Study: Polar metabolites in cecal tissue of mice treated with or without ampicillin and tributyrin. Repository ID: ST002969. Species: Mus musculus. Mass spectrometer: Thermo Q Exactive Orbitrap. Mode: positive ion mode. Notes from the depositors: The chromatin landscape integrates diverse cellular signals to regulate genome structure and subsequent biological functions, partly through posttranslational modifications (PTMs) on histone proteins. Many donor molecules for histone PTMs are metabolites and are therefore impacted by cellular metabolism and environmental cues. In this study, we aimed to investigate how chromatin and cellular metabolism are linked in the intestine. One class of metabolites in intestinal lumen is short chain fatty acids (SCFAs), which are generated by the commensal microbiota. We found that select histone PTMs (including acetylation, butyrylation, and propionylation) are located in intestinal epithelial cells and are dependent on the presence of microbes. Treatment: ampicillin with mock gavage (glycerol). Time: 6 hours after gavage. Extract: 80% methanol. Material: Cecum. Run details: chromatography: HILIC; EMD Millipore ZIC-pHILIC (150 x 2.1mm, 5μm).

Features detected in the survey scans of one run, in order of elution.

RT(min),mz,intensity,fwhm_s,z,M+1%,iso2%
4.25,597.487,2.6e5,37,1,40,-
4.25,655.565,8.8e4,42,-,-,-
4.25,594.376,7.2e4,53,-,-,-
4.27,335.022,1.3e5,22,-,-,-
4.28,874.543,1.4e5,37,-,-,-
4.28,606.449,1.0e5,42,-,-,-
4.30,89.071,1.4e5,51,-,-,-
4.31,601.519,7.7e5,38,1,44,-
4.31,722.588,1.6e5,42,-,-,-
4.31,862.551,1.5e5,38,-,-,-
4.31,676.547,1.2e5,49,-,-,-
4.31,579.525,7.1e4,33,-,-,-
4.33,184.060,6.1e5,13,1,8,-
4.33,144.982,5.7e5,27,1,5,43
4.33,190.053,3.6e5,13,1,8,4
4.34,864.568,2.0e5,37,-,-,-
4.34,850.545,1.0e5,33,-,-,-
4.36,227.175,1.3e5,46,-,-,-
4.36,120.065,1.0e5,35,-,-,-
4.36,398.242,6.4e4,13,-,-,-
4.37,852.559,8.0e5,37,1,48,-
4.37,861.546,2.8e5,37,-,-,-
4.37,858.523,1.1e5,38,-,-,-
4.37,549.488,9.4e4,36,-,-,-
4.37,866.583,8.5e4,38,-,-,-
4.37,577.373,8.3e4,38,-,-,-
4.40,835.532,5.1e5,38,-,-,-
4.40,839.561,3.9e5,37,-,-,-
4.40,854.572,3.7e5,37,1,41,19
4.40,834.529,1.3e5,37,-,-,-
4.40,475.325,1.1e5,26,-,-,-
4.40,594.449,7.1e4,31,-,-,-
4.43,840.574,6.8e5,38,1,50,-
4.43,577.519,6.6e5,40,1,44,-
4.43,573.488,1.4e5,35,1,38,-
4.43,811.529,9.4e4,27,-,-,-
4.46,719.570,3.3e5,44,-,-,-
4.46,833.518,9.0e4,11,-,-,-
4.46,491.300,7.7e4,26,-,-,-
4.48,204.105,2.7e5,16,1,12,7
